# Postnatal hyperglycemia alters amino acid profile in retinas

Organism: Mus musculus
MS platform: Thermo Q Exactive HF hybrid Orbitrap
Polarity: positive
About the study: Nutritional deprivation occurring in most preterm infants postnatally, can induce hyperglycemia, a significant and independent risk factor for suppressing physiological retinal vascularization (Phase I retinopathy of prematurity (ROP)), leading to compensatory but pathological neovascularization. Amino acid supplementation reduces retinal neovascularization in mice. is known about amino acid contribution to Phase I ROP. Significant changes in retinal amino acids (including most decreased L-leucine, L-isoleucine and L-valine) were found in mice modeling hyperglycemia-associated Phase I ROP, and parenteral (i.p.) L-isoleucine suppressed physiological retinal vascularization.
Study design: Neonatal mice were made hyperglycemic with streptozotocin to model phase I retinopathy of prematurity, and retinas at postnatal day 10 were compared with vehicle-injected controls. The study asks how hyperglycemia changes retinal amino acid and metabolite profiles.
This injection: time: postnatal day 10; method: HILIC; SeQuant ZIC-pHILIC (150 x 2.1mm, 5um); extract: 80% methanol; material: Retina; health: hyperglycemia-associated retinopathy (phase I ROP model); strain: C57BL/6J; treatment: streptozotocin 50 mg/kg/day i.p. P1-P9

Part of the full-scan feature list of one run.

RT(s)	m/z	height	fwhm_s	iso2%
515	137.9838	3.7e4	29	-
515	147.9837	3.5e4	62	-
516	152.0901	3.1e5	9	-
516	152.0222	3.0e5	9	-
516	158.0447	1.6e5	13	-
516	174.0797	9.6e4	17	-
516	197.0530	8.2e4	13	-
516	127.0759	6.2e4	7	-
516	238.0741	6.0e4	15	-
518	196.0203	2.5e5	17	-
518	104.0900	1.3e5	7	-
518	175.0356	1.3e5	17	-
518	153.0406	1.1e5	31	-
518	216.0976	8.9e4	15	-
518	218.0023	7.4e4	15	-
519	197.1143	3.8e5	15	-
519	81.0454	3.5e5	13	-
519	122.0715	1.0e5	13	-
519	203.1388	6.5e4	15	-
519	341.0617	6.0e4	15	-
519	128.0475	3.1e4	11	-
521	255.1196	3.0e5	18	-
521	627.1870	1.6e5	11	-
521	155.0102	1.6e5	14	-
521	135.0301	1.5e5	37	-
521	326.0848	6.6e4	15	-
521	385.1261	6.3e4	20	-
521	110.0353	6.2e4	16	-
521	188.1027	5.9e4	18	-
521	429.2454	3.1e4	19	-
521	106.9720	3.1e4	48	-
522	174.9976	4.7e4	15	-
522	198.9740	4.6e4	13	-
522	176.9921	4.4e4	12	-
522	100.0399	3.6e4	16	-
523	217.1180	1.9e5	21	-
523	174.0807	9.2e4	13	-
523	130.0601	5.2e4	5	-
523	212.1517	4.6e4	11	-
523	395.1285	4.4e4	17	-
523	203.1023	3.8e4	21	-
524	268.1036	3.6e5	5	-
524	244.1111	6.2e4	18	-
524	186.0759	4.4e4	41	-
524	105.0680	4.1e4	12	-
526	152.0223	2.7e5	7	-
526	86.0607	8.5e4	65	-
527	229.1180	3.5e5	25	-
527	269.1352	3.2e5	11	-
527	281.1352	3.2e5	13	-
527	104.0520	1.7e5	11	-
527	222.0969	8.0e4	45	-
527	118.1104	5.7e4	4	-
527	277.0849	4.0e4	21	-
527	106.0867	3.2e4	51	-
529	118.0631	2.0e5	6	-
529	130.0591	1.5e5	10	-
529	204.0864	1.5e5	39	-
529	257.0739	9.0e4	15	-
529	134.0812	7.2e4	13	-
529	257.1527	3.5e4	35	-
530	457.1301	2.5e5	14	-
530	244.0789	1.7e5	32	-
530	121.0320	8.9e4	14	-
530	129.1024	8.4e4	17	-
530	275.1490	6.8e4	10	-
530	231.0908	4.7e4	14	-
530	332.1923	4.4e4	14	-
530	131.0833	4.3e4	9	-
530	216.1227	3.4e4	15	-
530	174.0496	3.2e4	6	-
532	610.0924	3.4e5	14	4
532	118.0635	1.6e5	8	-
532	632.0743	1.2e5	14	-
532	341.1736	8.3e4	10	-
532	262.1029	5.5e4	13	-
532	104.0524	4.2e4	10	-
532	230.1212	3.9e4	25	-
532	435.1481	3.7e4	10	-
532	654.0557	3.1e4	13	-
533	270.1443	1.5e5	17	-
533	124.1249	1.3e5	16	-
533	413.1776	1.2e5	11	-
533	156.0766	1.1e5	47	-
533	227.1135	9.8e4	14	-
533	72.0924	8.6e4	16	-
533	212.1501	8.3e4	18	-
533	202.0422	5.5e4	14	-
533	313.0517	3.7e4	14	-
533	170.1321	3.2e4	15	-
534	288.2024	4.9e4	22	-
534	246.0945	4.2e4	24	-
534	213.0943	3.6e4	35	-
534	188.0539	3.5e4	23	-
534	242.0689	3.3e4	18	-
534	125.1062	3.1e4	9	-
536	116.0489	1.7e5	5	-
536	113.0350	8.6e4	14	-
536	162.0498	8.3e4	19	-
536	310.1142	8.2e4	14	-
536	206.1021	5.2e4	18	-
536	240.1086	4.8e4	15	-
536	457.1902	3.3e4	15	-
537	159.1126	2.1e5	12	-
537	119.0834	1.5e5	12	-
537	224.1124	1.0e5	18	-
537	329.1738	7.0e4	11	-
537	117.0679	6.6e4	5	-
537	356.2174	3.9e4	14	-
537	196.0633	3.8e4	14	-
537	226.0740	3.3e4	11	-
537	140.0680	3.3e4	11	-
538	212.0385	8.4e4	5	-
538	165.1264	6.8e4	12	-
538	96.0813	6.4e4	15	-
538	177.0866	6.2e4	11	-
538	198.1233	4.8e4	86	-
538	224.0583	4.8e4	25	-
538	170.0518	3.9e4	11	-
538	76.0885	3.5e4	14	-
538	283.0533	3.1e4	12	-
540	567.1910	3.3e5	14	-
540	285.0956	2.4e5	18	-
540	310.1756	2.3e5	20	-
540	347.1070	2.1e5	23	-
540	323.0577	8.5e4	25	-
540	388.0722	5.3e4	16	-
540	415.2063	4.9e4	11	-
540	495.1866	4.7e4	16	-
540	279.0463	4.4e4	15	-
540	122.0934	4.1e4	11	-
540	250.1394	4.0e4	7	-
540	192.0740	3.4e4	16	-
540	246.1080	3.2e4	16	-
543	284.1848	1.2e5	15	-
543	152.0230	5.7e4	9	-
543	329.1562	4.6e4	13	-
543	306.1765	4.6e4	19	-
543	293.1352	4.1e4	18	-
544	328.0623	2.2e5	21	-
544	164.0736	1.5e5	13	-
544	147.0472	9.3e4	14	-
544	192.1227	9.1e4	17	-
544	308.0847	6.3e4	14	-
544	222.7994	5.5e4	8	-
544	228.0532	3.5e4	8	-
545	517.1688	2.5e5	15	-
545	217.1543	2.0e5	15	-
545	155.0425	1.4e5	14	-
545	611.1545	7.4e4	17	-
545	891.5829	4.8e4	13	-
545	348.1104	3.3e4	12	-
546	90.0555	2.3e5	15	-
546	215.1387	1.5e5	19	-
546	307.0776	1.1e5	19	-
546	284.0126	1.0e5	10	-
546	443.1258	4.6e4	8	-
546	267.1194	3.3e4	15	-
548	405.1756	8.4e4	10	-
548	163.0532	7.0e4	26	-
548	103.0329	5.3e4	19	-
550	116.0249	3.5e5	10	-
550	248.1237	1.8e5	11	-
550	651.2708	1.0e5	10	-
550	119.0916	8.9e4	17	-
550	324.0526	6.5e4	29	-
550	297.0794	6.4e4	11	-
550	605.1464	4.8e4	17	-
551	116.0543	1.8e5	22	-
551	279.1005	1.1e5	13	-
551	100.0762	8.0e4	7	-
551	218.1132	7.8e4	31	-
551	275.0974	6.0e4	9	-
551	226.1909	5.9e4	18	-
551	221.0168	5.8e4	21	-
551	133.8405	5.3e4	27	-
551	464.2888	4.8e4	20	-
553	237.1473	4.0e5	14	-
553	116.4149	1.5e5	18	-
553	116.4172	1.4e5	13	-
553	421.1441	1.2e5	13	-
553	194.0477	1.0e5	17	-
553	461.6150	5.9e4	23	-
553	347.0942	3.9e4	26	-
554	160.0341	4.1e5	13	-
554	121.0877	3.2e5	16	-
554	124.0885	1.8e5	11	-
554	219.0186	1.4e5	18	-
554	125.0711	1.1e5	107	-
554	163.1108	9.7e4	15	-
554	353.4249	6.8e4	20	-
554	80.0501	5.6e4	20	-
554	186.9356	5.5e4	50	-
554	71.0628	4.7e4	15	-
554	354.2018	4.6e4	17	-
554	78.2666	4.2e4	18	-
554	88.3555	4.0e4	32	-
555	244.0942	2.4e5	12	-
555	253.1154	1.9e5	11	-
555	204.1421	1.4e5	15	-
555	368.1789	1.1e5	8	-
555	279.2482	7.2e4	21	-
555	628.3175	6.4e4	17	-
555	904.7625	6.0e4	38	-
555	197.1646	6.0e4	29	-
555	100.5289	4.7e4	20	-
555	71.0734	4.2e4	12	-
555	483.2421	4.2e4	5	-
556	70.0763	2.4e5	14	-
556	333.1718	7.0e4	18	-
556	220.0706	6.0e4	9	-
556	810.1320	5.3e4	17	-
556	226.1920	4.8e4	24	-
558	115.7275	1.7e5	15	-
558	115.7257	1.5e5	16	-
558	116.4175	1.3e5	8	-
558	157.0765	6.0e4	24	-
558	228.2319	5.1e4	25	-
558	363.0898	5.0e4	11	-
558	266.0757	4.8e4	9	-
558	99.0558	3.3e4	21	-
559	98.0605	1.3e5	18	-
559	544.1639	7.9e4	8	-
559	319.1259	7.8e4	10	-
559	112.0874	6.5e4	31	-
559	341.1080	5.0e4	10	-
559	69.8117	3.8e4	18	-
560	211.1049	2.1e5	12	-
560	186.9342	5.8e4	24	-
562	258.1080	2.4e5	18	-
562	158.0922	1.4e5	15	-
562	437.1324	6.8e4	28	-
563	145.0993	3.9e5	6	-
563	297.1441	1.4e5	11	-
563	126.0663	9.6e4	11	-
563	632.1562	5.8e4	15	-
563	84.0814	3.6e4	14	-
563	300.1549	3.6e4	17	-
565	250.0505	1.9e5	36	-
565	190.1069	1.7e5	21	-
565	429.1007	1.1e5	20	-
565	226.0793	7.2e4	20	-
565	182.2577	4.7e4	9	-
565	385.2185	4.6e4	11	-
565	194.1173	3.4e4	17	-
565	252.0950	3.3e4	8	-
566	165.0157	1.7e5	17	-
566	136.0465	1.6e5	14	-
566	284.1348	1.1e5	18	-
566	181.9917	1.1e5	14	-
566	187.1261	6.8e4	82	-
566	173.0814	6.6e4	11	-
566	123.0194	5.8e4	12	-
566	288.2025	4.7e4	11	-
566	174.0387	4.3e4	10	-
566	144.0961	4.2e4	14	-
566	119.0258	3.7e4	11	-
568	121.0650	3.8e5	14	-
568	130.0676	1.8e5	14	-
568	103.0546	1.2e5	13	-
568	373.1818	1.1e5	11	-
568	206.0809	1.0e5	12	-
568	98.0782	7.7e4	11	-
568	188.0702	6.6e4	11	-
568	582.1757	5.1e4	13	-
568	219.1335	4.9e4	15	-
568	298.1141	4.3e4	9	-
568	115.1233	4.3e4	13	-
568	371.2394	3.6e4	7	-
569	183.0782	3.9e5	15	-
569	223.1073	3.7e5	12	-
569	162.1490	3.3e5	6	-
569	393.1685	2.2e5	12	-
569	385.1365	2.1e5	15	-
569	260.0580	1.2e5	14	-
569	127.0760	1.1e5	12	-
569	105.0427	1.0e5	53	-
569	109.0651	7.4e4	12	-
569	107.0495	6.5e4	11	-
569	230.1213	6.0e4	14	-
569	276.1073	5.6e4	23	-
569	160.1080	5.1e4	11	-
569	610.1748	5.0e4	13	-
569	160.0755	4.8e4	10	-
569	101.0697	4.6e4	12	-
569	132.0808	4.5e4	13	-
569	166.0971	4.4e4	15	-
569	106.0655	4.1e4	14	-
569	303.2162	3.2e4	20	-
570	143.0814	3.9e5	14	-
570	243.1084	2.2e5	19	-
570	164.0702	1.7e5	11	-
570	137.0596	1.4e5	13	-
570	100.1126	1.3e5	15	-
570	194.0842	9.6e4	20	-
570	177.0869	8.0e4	11	-
570	407.1182	5.8e4	14	-
570	235.9126	5.5e4	18	-
570	194.1124	4.9e4	11	-
570	181.4075	4.7e4	11	-
570	182.7580	4.5e4	10	-
570	111.0557	4.5e4	20	-
570	220.0706	3.9e4	10	-
570	207.0972	3.7e4	17	-
572	194.0446	3.6e5	6	-
572	134.0601	1.6e5	6	-
572	165.0934	1.2e5	14	-
572	231.1448	1.2e5	17	-
572	220.0366	9.2e4	11	-
572	134.1175	6.1e4	10	-
572	221.1128	6.0e4	15	-
572	202.2274	4.9e4	17	-
572	213.0940	4.1e4	8	-
572	277.0847	4.1e4	11	-
572	202.1798	4.0e4	17	-
572	158.1541	3.3e4	12	-
573	190.1433	1.4e5	17	-
573	243.0948	1.2e5	22	-
573	136.0475	1.1e5	13	-
573	175.0576	8.0e4	14	-
573	247.1285	7.8e4	10	-
573	212.1516	7.4e4	18	-
573	212.0397	7.1e4	10	-
573	192.1573	5.8e4	11	-
573	458.7222	4.8e4	15	-
573	235.1285	4.3e4	11	-
573	195.0736	4.1e4	11	-
573	165.0878	3.7e4	11	-
573	279.1585	3.5e4	18	-
575	204.0863	1.3e5	22	-
575	389.1550	9.7e4	12	-
575	347.0943	8.2e4	19	-
575	187.1264	5.3e4	10	-
575	205.0968	5.2e4	17	-
575	220.1177	4.1e4	11	-
576	182.0351	3.6e5	9	-
576	128.0707	6.5e4	26	-
576	97.0765	4.2e4	14	-
577	100.0762	2.7e5	17	-
577	208.0813	2.1e5	17	-
577	88.0763	1.6e5	26	-
577	161.0921	1.3e5	14	-
577	407.2284	7.5e4	15	-
577	146.0497	6.2e4	11	-
577	140.0376	5.6e4	10	-
577	75.1004	4.9e4	11	-
579	369.2127	1.6e5	23	-
579	193.0945	1.2e5	29	-
579	181.0080	1.1e5	27	-
579	168.0628	1.1e5	11	-
579	146.0924	8.0e4	10	-
579	123.0555	7.8e4	76	-
580	163.0775	3.3e5	8	-
580	150.0775	1.6e5	19	-
580	162.6844	1.4e5	11	-
580	248.0267	1.4e5	11	-
580	144.0654	1.1e5	18	-
580	371.1128	7.4e4	11	-
580	130.9665	5.0e4	17	-
581	155.1543	2.0e5	29	-
581	163.2287	7.9e4	11	-
581	172.1160	7.1e4	19	-
581	334.1392	5.9e4	15	-
581	283.1165	4.7e4	22	-
581	89.1079	3.9e4	18	-
583	162.2621	1.9e5	11	-
583	161.9702	9.2e4	12	-
583	161.1304	8.1e4	14	-
583	166.0862	7.5e4	43	-
583	461.6203	7.3e4	15	-
583	162.1612	7.2e4	19	-
583	162.0651	7.1e4	15	-
583	162.2371	7.1e4	16	-
583	162.1647	7.0e4	15	-
583	161.9851	6.9e4	7	-
583	157.0769	6.8e4	12	-
583	226.1938	4.9e4	26	-
583	162.0315	4.9e4	11	-
583	149.0233	4.2e4	52	-
583	106.0867	4.1e4	10	-
583	115.4051	3.3e4	18	-
584	161.5462	1.9e5	13	-
584	162.6807	1.7e5	13	-
584	162.3616	8.2e4	16	-
584	353.4295	6.6e4	16	-
584	904.7844	6.4e4	20	-
584	142.9479	4.6e4	22	-
584	137.9838	4.5e4	21	-
584	155.0102	4.3e4	7	-
584	88.3569	4.1e4	8	-
584	101.0602	4.1e4	12	-
586	97.9919	8.6e4	30	-
586	164.0665	6.8e4	22	-
586	133.8412	6.0e4	16	-
586	279.2501	5.7e4	27	-
586	100.5292	5.1e4	25	-
586	88.3558	5.1e4	15	-
586	332.0749	5.1e4	19	-
586	69.8126	4.6e4	12	-
586	115.4035	4.1e4	16	-
